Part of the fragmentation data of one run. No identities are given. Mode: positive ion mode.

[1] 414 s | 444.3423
182.999  150, 237.175  143, 245.187  143, 317.018  173, 352.972  158, 357.822  143, 386.846  188, 397.326  165, 432.089  143, 444.336  999

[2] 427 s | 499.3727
133.086  145, 177.087  157, 199.135  102, 327.759  94, 371.788  106, 384.745  94, 393.255  102, 450.817  177, 490.858  799, 491.355  393, 491.863  134, 493.332  299, 493.841  248, 499.371  999

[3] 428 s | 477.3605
87.047  114, 102.067  127, 157.117  135, 177.113  144, 362.735  119, 363.223  114, 460.329  186, 468.847  758, 469.346  470, 469.843  229, 471.325  368, 471.817  144, 472.328  144, 477.359  999

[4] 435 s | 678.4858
124.120  151, 175.138  145, 337.100  506, 338.097  164, 338.130  151, 365.136  480, 365.185  145, 366.138  197, 384.160  151, 407.203  151, 503.314  171, 619.852  164, 675.534  164, 678.483  999

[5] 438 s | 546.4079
109.099  259, 234.105  247, 244.003  234, 268.108  247, 269.115  247, 283.264  444, 284.025  284, 294.900  247, 329.298  234, 337.115  234, 378.740  259, 451.914  259, 534.318  259, 546.403  999

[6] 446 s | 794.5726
111.112  55, 171.109  50, 175.098  50, 255.126  55, 283.260  53, 436.364  50, 562.073  60, 603.463  50, 631.878  50, 744.499  50, 774.607  55, 791.611  72, 792.581  55, 794.568  999

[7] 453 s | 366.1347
152.104  117, 170.959  135, 315.374  117, 334.197  112, 345.238  129, 366.135  999

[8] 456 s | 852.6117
117.091  96, 304.805  83, 319.192  92, 336.893  83, 371.294  87, 389.244  83, 448.114  92, 537.766  83, 760.588  183, 768.462  100, 774.188  96, 848.657  209, 849.658  192, 852.608  999

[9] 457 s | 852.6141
249.195  45, 249.217  47, 301.192  56, 381.729  45, 541.285  45, 547.650  54, 735.544  52, 760.581  81, 761.571  61, 846.738  47, 848.662  128, 849.650  63, 850.073  47, 852.609  999

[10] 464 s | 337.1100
107.072  814, 135.113  999, 174.917  777, 195.870  814, 210.918  851, 275.196  851, 335.181  629, 335.208  740

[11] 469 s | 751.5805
115.112  184, 116.084  84, 173.153  184, 175.134  96, 284.143  96, 371.229  96, 428.312  92, 485.250  88, 496.402  88, 567.176  92, 743.947  113, 744.576  109, 745.564  88, 751.576  999

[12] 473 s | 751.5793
171.120  84, 173.150  124, 224.165  102, 231.202  84, 232.195  98, 234.184  80, 298.716  84, 365.134  76, 503.350  87, 567.702  76, 679.466  87, 743.058  91, 749.533  203, 751.573  999

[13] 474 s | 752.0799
115.111  143, 131.068  81, 173.154  220, 212.906  81, 231.194  189, 233.171  108, 234.175  96, 310.688  85, 706.297  85, 725.741  85, 743.056  85, 744.061  108, 745.513  100, 752.077  999

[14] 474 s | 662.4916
145.123  346, 217.180  346, 273.240  198, 289.238  168, 301.868  198, 303.993  188, 365.135  188, 366.135  158, 403.105  218, 490.568  297, 511.766  198, 576.743  188, 616.446  237, 662.489  999

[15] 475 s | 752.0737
115.114  83, 117.093  67, 173.060  61, 173.153  147, 265.273  61, 327.759  81, 356.781  67, 365.140  139, 522.199  67, 743.556  122, 744.550  61, 745.520  92, 749.550  78, 752.073  999

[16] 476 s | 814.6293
107.973  81, 131.070  171, 186.073  115, 255.155  85, 265.169  102, 284.820  85, 428.901  81, 495.229  94, 559.221  90, 648.737  98, 666.376  85, 744.125  85, 797.595  179, 814.624  999

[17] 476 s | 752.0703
115.111  105, 173.152  281, 175.130  105, 177.138  105, 231.195  204, 233.177  105, 291.065  143, 301.212  121, 365.129  281, 622.418  110, 743.565  177, 746.036  116, 749.548  121, 752.073  999

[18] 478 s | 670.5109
117.089  100, 133.081  70, 139.149  73, 186.124  83, 215.145  139, 227.202  90, 235.158  73, 278.892  73, 320.735  80, 367.137  73, 530.289  90, 565.680  70, 625.492  116, 670.507  999

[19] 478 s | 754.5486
107.971  65, 115.112  142, 117.093  112, 173.154  105, 231.191  82, 233.172  117, 530.286  80, 545.372  92, 743.063  100, 746.036  70, 751.575  727, 752.074  999, 752.578  371, 754.551  423

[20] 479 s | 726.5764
95.087  81, 117.093  115, 133.086  128, 176.131  68, 262.979  65, 265.159  81, 281.104  65, 295.293  68, 340.346  72, 388.275  81, 390.900  65, 709.544  240, 710.562  140, 726.572  999

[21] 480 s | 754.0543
117.092  157, 119.111  61, 173.156  314, 174.152  68, 233.172  86, 243.183  61, 337.100  101, 365.134  84, 543.386  66, 743.554  81, 751.570  999, 751.661  99, 752.075  898, 754.049  796

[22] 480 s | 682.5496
157.087  65, 177.110  70, 221.139  78, 272.176  65, 337.102  129, 338.103  150, 365.131  191, 366.139  67, 415.247  83, 427.380  75, 665.516  331, 666.525  140, 667.542  62, 682.545  999

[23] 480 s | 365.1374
107.967  41, 111.056  31, 141.109  41, 149.019  41, 226.122  34, 236.906  30, 243.097  28, 265.954  31, 365.135  999

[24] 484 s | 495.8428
115.111  225, 173.152  372, 174.155  150, 215.158  165, 231.198  229, 243.173  293, 289.241  169, 484.350  796, 484.852  484, 485.350  248, 492.860  800, 493.361  815, 493.863  184, 495.842  999

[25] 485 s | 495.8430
115.110  201, 173.154  357, 214.154  222, 231.195  187, 243.178  153, 272.200  208, 272.697  142, 301.217  156, 484.349  646, 484.850  919, 492.864  999, 493.361  722, 493.863  392, 495.842  996

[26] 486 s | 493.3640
115.112  366, 173.154  436, 185.134  226, 214.156  339, 231.195  232, 272.197  308, 301.214  245, 481.868  471, 482.372  604, 482.872  288, 484.348  999, 484.848  446, 485.349  232, 493.361  734

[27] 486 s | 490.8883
115.111  228, 117.091  215, 173.153  526, 185.136  161, 231.199  161, 233.173  164, 243.173  231, 405.318  164, 481.871  801, 482.371  583, 482.873  349, 484.350  999, 484.849  530, 490.884  453

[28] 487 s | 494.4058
115.112  606, 173.155  975, 174.159  254, 175.127  287, 185.133  688, 205.101  328, 214.154  901, 221.139  254, 231.195  369, 239.148  999, 449.383  532, 450.386  262, 485.337  262, 494.406  663

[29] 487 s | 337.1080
230.943  53, 272.879  53, 308.890  53, 337.103  999

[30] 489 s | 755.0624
115.111  122, 117.088  101, 173.152  215, 185.130  72, 337.101  81, 365.136  78, 393.882  92, 525.007  78, 746.498  72, 751.574  358, 752.075  999, 752.574  477, 753.078  227, 755.054  307

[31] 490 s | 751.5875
115.113  485, 173.154  999, 233.173  333, 290.190  228, 291.212  209, 324.839  209, 338.105  209, 343.821  228, 464.656  238, 613.094  228, 648.038  209, 744.558  285, 749.404  561, 749.513  219

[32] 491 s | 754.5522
115.073  51, 117.091  105, 173.154  57, 233.175  51, 337.107  52, 365.131  88, 743.062  75, 743.565  70, 744.089  54, 751.410  65, 751.572  596, 752.072  999, 752.580  419, 754.551  513

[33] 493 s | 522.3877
115.112  500, 117.091  365, 159.140  336, 173.154  423, 269.716  653, 272.193  394, 510.895  759, 511.396  797, 511.895  403, 513.370  596, 513.861  797, 519.407  759, 520.405  490, 522.384  999

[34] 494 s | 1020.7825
173.154  71, 176.137  17, 231.193  42, 290.234  28, 292.215  26, 347.275  23, 405.324  24, 463.355  25, 585.662  17, 797.938  20, 1003.740  25, 1004.788  24, 1005.770  24, 1020.777  999

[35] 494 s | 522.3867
173.153  579, 214.158  177, 231.193  211, 298.740  172, 510.891  668, 511.395  637, 511.891  378, 513.371  892, 513.869  514, 514.373  279, 519.407  509, 519.907  438, 520.408  190, 522.383  999

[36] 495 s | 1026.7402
99.080  31, 173.156  51, 175.127  31, 231.196  33, 232.205  33, 311.937  35, 601.404  35, 674.820  35, 698.119  33, 1021.788  106, 1022.778  220, 1023.792  122, 1024.797  54, 1026.733  999

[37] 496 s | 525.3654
173.154  122, 214.154  204, 231.195  99, 243.173  108, 244.178  127, 301.721  99, 513.372  108, 513.870  275, 514.372  240, 521.883  392, 522.386  999, 522.884  607, 523.385  284, 525.366  324

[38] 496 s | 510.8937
115.111  690, 117.090  224, 173.153  999, 174.156  254, 175.132  276, 214.157  224, 231.195  509, 233.174  382, 269.720  226, 270.218  210, 272.196  219, 289.237  200, 298.740  483, 510.891  679

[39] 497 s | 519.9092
115.111  173, 117.091  108, 173.154  408, 231.195  122, 243.175  162, 269.720  118, 298.740  131, 301.217  116, 510.892  999, 511.393  532, 511.893  310, 513.368  483, 513.871  271, 519.906  427

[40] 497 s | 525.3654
173.154  245, 214.155  173, 231.195  86, 243.177  84, 272.198  131, 301.722  122, 513.367  239, 513.871  388, 514.372  241, 521.883  491, 522.384  999, 522.883  566, 523.382  141, 525.365  257

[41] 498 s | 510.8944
115.112  380, 117.090  175, 173.154  999, 174.157  171, 214.157  173, 231.195  315, 233.173  255, 243.175  275, 269.719  446, 289.235  168, 298.740  184, 347.278  138, 405.318  150, 510.891  815

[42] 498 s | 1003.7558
101.096  88, 116.081  99, 117.087  132, 173.153  999, 175.132  132, 231.194  413, 247.187  88, 289.232  128, 291.208  157, 349.259  80, 367.269  80, 405.321  121, 579.441  135, 1003.760  179

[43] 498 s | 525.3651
115.112  109, 173.154  205, 214.161  78, 243.174  120, 272.196  102, 302.228  74, 513.370  171, 513.873  211, 514.373  232, 521.882  507, 522.384  999, 522.887  481, 523.389  271, 525.362  352

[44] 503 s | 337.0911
129.985  771, 145.976  571, 172.993  571, 321.310  999, 334.306  628, 335.187  714

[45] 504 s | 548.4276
173.154  183, 185.136  92, 212.095  92, 243.171  164, 249.198  137, 272.197  95, 298.739  156, 328.265  92, 371.228  103, 539.911  160, 540.412  347, 540.911  191, 542.888  175, 548.424  999

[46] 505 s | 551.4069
115.113  215, 117.090  172, 173.151  218, 231.194  240, 269.722  203, 272.196  215, 539.915  719, 540.416  754, 540.914  224, 542.389  639, 548.423  978, 548.926  793, 549.427  421, 551.405  999

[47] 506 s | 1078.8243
173.154  91, 174.158  25, 231.195  34, 232.196  37, 254.026  21, 289.232  55, 407.303  21, 655.520  21, 680.970  23, 893.634  23, 993.671  25, 1061.802  43, 1062.794  30, 1078.815  999

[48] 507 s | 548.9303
115.111  133, 117.089  129, 173.154  274, 231.194  153, 298.740  194, 301.217  77, 327.759  101, 539.913  999, 540.413  478, 540.916  206, 541.415  101, 542.389  311, 542.892  203, 548.926  587

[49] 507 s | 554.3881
115.111  119, 173.152  262, 243.173  74, 330.237  86, 429.281  100, 542.386  153, 542.891  372, 543.397  111, 543.907  76, 550.905  530, 551.404  999, 551.909  398, 552.407  372, 554.388  351

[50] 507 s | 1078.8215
115.111  23, 117.084  16, 173.152  84, 174.162  18, 184.063  15, 231.197  29, 232.192  21, 233.170  30, 249.201  15, 289.238  24, 384.847  24, 471.884  16, 1062.800  18, 1078.817  999

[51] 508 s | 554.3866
173.153  240, 214.154  179, 231.198  101, 233.175  101, 243.175  94, 542.388  260, 542.893  351, 543.394  112, 543.893  205, 550.903  837, 551.406  999, 551.904  874, 552.407  297, 554.385  535

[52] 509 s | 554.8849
115.114  27, 173.153  53, 214.154  38, 272.199  41, 289.234  29, 542.890  100, 543.392  139, 543.895  103, 551.405  297, 551.905  246, 552.409  199, 552.905  34, 553.382  999, 554.883  81

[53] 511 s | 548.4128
115.111  196, 117.091  90, 173.153  355, 231.195  141, 233.174  112, 269.720  146, 272.197  132, 298.739  99, 539.912  999, 540.414  651, 540.913  243, 542.390  412, 542.893  261, 543.399  137

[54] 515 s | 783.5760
115.079  88, 115.113  115, 117.090  252, 175.135  124, 190.158  75, 231.193  121, 365.133  102, 417.986  79, 480.398  88, 677.162  88, 780.591  573, 781.096  999, 781.595  377, 783.573  501

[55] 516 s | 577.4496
173.152  119, 270.218  66, 337.104  68, 338.105  57, 495.295  55, 510.889  90, 568.932  310, 569.434  462, 569.932  82, 570.443  74, 571.410  170, 571.906  86, 572.416  72, 577.447  999

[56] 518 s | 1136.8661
173.152  53, 269.865  53, 289.236  58, 374.819  61, 770.143  50, 795.060  50, 906.787  61, 1119.772  50, 1136.858  999

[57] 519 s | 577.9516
115.111  94, 117.091  86, 173.153  199, 231.197  112, 233.175  105, 269.719  100, 298.741  85, 568.933  650, 569.434  394, 569.938  120, 570.435  58, 571.412  167, 571.912  85, 577.949  999

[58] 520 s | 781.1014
115.112  98, 116.116  42, 117.090  102, 157.119  67, 159.140  48, 173.154  213, 233.175  85, 241.209  45, 243.937  35, 483.363  45, 772.086  52, 772.582  96, 776.069  46, 781.099  999

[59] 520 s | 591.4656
231.196  107, 318.219  71, 364.104  65, 365.135  113, 568.933  133, 579.401  113, 582.956  164, 583.454  90, 587.921  93, 588.411  229, 588.913  175, 589.391  71, 589.894  119, 591.464  999

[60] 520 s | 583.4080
115.112  119, 173.153  166, 214.154  106, 231.195  60, 272.196  59, 301.220  52, 571.411  166, 571.914  147, 572.417  85, 579.925  807, 580.426  999, 580.927  705, 581.428  289, 583.405  582

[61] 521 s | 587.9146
115.110  276, 117.092  207, 231.193  235, 251.163  258, 347.279  155, 365.132  235, 579.395  568, 579.901  281, 580.396  201, 582.949  391, 583.437  161, 584.413  253, 585.448  172, 587.911  999

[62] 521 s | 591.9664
173.154  211, 175.143  129, 289.238  185, 301.219  118, 330.836  134, 338.107  175, 365.141  227, 430.326  134, 579.989  124, 582.951  324, 583.456  180, 588.395  273, 590.390  742, 591.963  999

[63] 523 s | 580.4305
115.112  126, 117.090  89, 173.153  305, 231.195  115, 272.196  102, 568.932  289, 569.435  281, 569.937  144, 571.411  219, 571.912  133, 577.447  486, 577.949  801, 578.450  375, 580.426  999

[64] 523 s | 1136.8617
173.155  97, 207.917  80, 231.194  89, 321.918  80, 406.317  80, 432.879  93, 461.110  80, 852.613  84, 894.300  84, 930.815  97, 1021.724  97, 1059.524  84, 1078.669  84, 1136.861  999

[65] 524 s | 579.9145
115.112  123, 173.153  300, 231.195  126, 233.175  104, 269.719  117, 298.742  103, 568.933  584, 569.435  359, 569.936  180, 571.411  230, 571.911  147, 572.411  115, 577.448  999, 577.950  916

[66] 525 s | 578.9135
115.112  306, 117.092  162, 173.154  630, 175.133  207, 231.193  215, 289.234  186, 347.276  197, 427.297  190, 568.930  999, 569.435  922, 569.937  608, 571.413  440, 571.907  436, 576.941  176

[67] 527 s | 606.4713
173.154  88, 233.174  139, 250.984  60, 262.142  60, 281.932  63, 298.748  79, 325.940  51, 330.743  53, 334.183  51, 370.823  53, 597.950  258, 598.456  98, 600.433  114, 606.466  999

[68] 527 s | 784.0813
115.111  101, 117.092  103, 173.153  155, 174.156  84, 231.196  60, 289.237  75, 347.277  61, 365.135  63, 773.084  59, 780.594  790, 781.095  999, 781.597  646, 782.096  356, 784.074  470

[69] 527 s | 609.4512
115.112  233, 173.156  201, 269.719  256, 563.380  155, 597.953  297, 598.460  237, 598.959  288, 599.445  201, 600.429  401, 600.934  269, 606.468  999, 606.967  821, 607.471  566, 609.450  840

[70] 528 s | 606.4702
115.110  71, 173.153  73, 231.195  70, 233.176  39, 243.173  44, 269.717  42, 270.221  41, 298.737  46, 597.955  216, 598.458  266, 598.956  91, 600.430  84, 600.932  40, 606.468  999

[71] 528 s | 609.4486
115.113  111, 173.152  197, 233.176  96, 243.176  113, 385.801  78, 597.956  199, 598.460  160, 598.953  154, 600.430  152, 600.931  96, 606.468  883, 606.968  695, 607.471  373, 609.449  999

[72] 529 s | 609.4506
115.111  71, 173.153  155, 231.195  140, 298.740  83, 299.236  75, 597.956  305, 598.457  277, 598.958  137, 600.429  115, 600.934  93, 606.467  999, 606.970  763, 607.471  504, 609.448  939

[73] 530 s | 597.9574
115.110  213, 117.091  130, 173.153  527, 175.130  112, 231.195  289, 233.175  171, 243.176  181, 269.719  252, 289.236  109, 291.217  109, 298.741  154, 299.239  112, 327.760  156, 597.954  999

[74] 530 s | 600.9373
115.111  379, 173.154  712, 175.131  217, 214.155  571, 231.193  370, 233.173  214, 269.717  238, 272.198  263, 298.741  269, 327.757  217, 597.956  608, 598.456  999, 598.961  510, 600.931  397

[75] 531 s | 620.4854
115.113  148, 173.153  140, 252.157  95, 367.751  91, 451.022  95, 463.358  110, 612.987  163, 616.930  243, 617.426  232, 617.797  106, 617.935  137, 618.441  114, 618.941  137, 620.483  999

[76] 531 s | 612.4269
115.111  62, 173.152  53, 214.155  50, 231.198  68, 243.177  63, 272.198  53, 600.430  78, 600.936  104, 601.435  85, 608.946  832, 609.447  999, 609.949  524, 610.449  142, 612.427  336

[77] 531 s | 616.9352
115.107  108, 173.150  155, 231.193  113, 251.160  108, 269.715  211, 277.925  127, 323.253  122, 405.303  113, 447.914  113, 482.267  136, 508.694  108, 609.756  113, 611.970  225, 616.931  999

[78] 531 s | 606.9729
115.111  74, 117.091  73, 173.153  158, 231.194  60, 269.720  56, 298.740  46, 327.761  40, 597.954  342, 598.457  229, 598.958  92, 600.432  72, 600.935  50, 601.431  35, 606.969  999

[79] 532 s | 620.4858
125.072  30, 173.153  70, 313.255  30, 354.295  30, 365.133  71, 452.907  45, 598.456  45, 611.977  66, 616.937  100, 617.441  84, 617.931  107, 618.439  90, 618.944  56, 620.484  999

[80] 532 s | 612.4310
115.112  60, 173.153  107, 214.154  92, 231.195  50, 243.175  63, 272.196  81, 600.431  82, 600.931  81, 601.439  60, 608.947  746, 609.448  999, 609.948  616, 610.450  216, 612.426  399

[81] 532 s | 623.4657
173.157  209, 231.200  157, 233.178  99, 598.458  110, 611.951  192, 612.478  171, 612.968  123, 619.124  113, 619.924  127, 620.414  140, 620.484  999, 620.983  965, 621.487  253, 623.462  523

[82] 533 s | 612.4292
115.112  54, 173.153  119, 214.156  61, 243.175  84, 272.198  68, 301.718  46, 600.433  84, 600.934  97, 601.433  63, 608.945  723, 609.447  999, 609.948  593, 610.451  217, 612.426  308

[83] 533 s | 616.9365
115.115  126, 117.090  196, 173.154  151, 289.239  95, 290.231  116, 365.136  105, 608.413  105, 610.414  130, 611.981  109, 612.466  126, 612.966  189, 613.436  175, 613.930  147, 616.930  999

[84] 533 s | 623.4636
173.156  106, 285.189  80, 597.956  224, 611.972  106, 612.490  115, 619.125  83, 619.910  207, 620.413  138, 620.483  999, 620.753  121, 620.924  135, 620.988  672, 621.483  428, 623.462  941

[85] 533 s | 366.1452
107.964  500, 144.923  575, 151.083  475, 235.034  475, 243.099  999, 280.998  475, 323.143  599, 347.284  475

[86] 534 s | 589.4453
115.113  522, 117.091  271, 159.137  130, 173.153  999, 174.158  192, 175.133  343, 203.164  158, 233.174  364, 289.239  137, 291.215  213, 349.257  161, 465.350  179, 580.760  130, 587.414  134

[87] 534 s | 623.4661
115.113  221, 173.153  130, 313.245  98, 398.651  92, 598.469  98, 611.975  126, 612.477  104, 612.969  114, 619.784  130, 620.486  673, 620.984  999, 621.420  126, 621.484  866, 623.466  952

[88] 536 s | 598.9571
115.111  217, 117.091  393, 173.152  999, 174.159  243, 175.134  202, 185.135  501, 214.155  314, 231.196  618, 233.174  434, 249.207  172, 269.718  180, 289.235  438, 291.214  221, 405.329  195

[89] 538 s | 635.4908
115.112  118, 231.191  130, 243.171  107, 269.726  95, 337.106  118, 626.971  186, 627.474  91, 627.966  87, 627.995  115, 629.458  87, 630.460  115, 632.565  87, 632.770  103, 635.487  999

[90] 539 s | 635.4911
115.112  70, 173.153  42, 231.193  57, 270.702  28, 291.207  29, 301.723  26, 414.825  26, 422.330  26, 626.974  144, 627.477  95, 627.973  60, 629.955  36, 633.428  37, 635.489  999

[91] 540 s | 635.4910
115.111  51, 117.090  74, 173.153  87, 231.196  38, 233.173  39, 270.221  26, 298.741  44, 369.258  29, 626.975  169, 627.477  98, 627.978  82, 629.457  63, 629.957  28, 635.491  999

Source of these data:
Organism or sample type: Homo sapiens
Acquired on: maXis
Material: skin swab
Study: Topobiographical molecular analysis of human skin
